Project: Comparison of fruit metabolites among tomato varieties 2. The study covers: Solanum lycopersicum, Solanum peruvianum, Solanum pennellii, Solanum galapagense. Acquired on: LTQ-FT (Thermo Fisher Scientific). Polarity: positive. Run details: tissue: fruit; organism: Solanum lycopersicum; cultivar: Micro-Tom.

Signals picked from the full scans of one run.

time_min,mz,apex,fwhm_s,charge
12.12,235.180,1.7e5,19,-
12.15,455.151,8.4e4,7,-
12.18,268.103,2.6e6,7,1
12.23,173.128,7.1e5,10,1
12.26,173.128,6.4e5,10,1
12.43,235.180,1.9e5,10,1
12.46,284.098,2.6e6,7,1
12.46,376.039,2.9e5,10,-
12.46,380.032,9.0e4,5,1
12.55,380.032,9.5e4,14,1
12.64,235.180,2.2e5,28,-
12.67,277.092,2.3e5,7,-
12.70,277.092,3.0e5,7,-
12.91,538.127,8.7e4,9,-
12.97,277.092,1.0e6,9,1
12.97,376.039,3.0e5,7,-
12.97,235.180,2.2e5,12,-
12.97,294.118,1.5e5,9,-
12.97,553.177,1.1e5,7,-
13.15,342.141,1.1e5,7,-
13.27,409.134,1.9e5,7,1
13.27,585.229,1.0e5,9,1
13.45,235.180,2.4e5,9,-
13.48,811.417,8.8e4,433,-
13.54,218.129,1.0e5,11,1
13.57,177.102,1.6e5,7,-
13.63,631.198,1.0e5,9,1
13.66,235.180,2.4e5,14,1
13.81,235.181,2.3e5,9,-
13.87,235.180,2.5e5,20,-
13.96,235.181,2.3e5,13,1
14.09,207.112,2.0e5,5,-
14.20,547.248,2.7e5,9,1
14.20,208.116,2.4e5,9,-
14.23,207.112,2.4e6,10,1
14.23,166.086,1.5e6,10,1
14.23,208.116,3.6e5,10,-
14.29,524.181,1.1e5,10,-
14.32,609.280,4.5e5,438,1
14.34,207.113,4.7e5,15,-
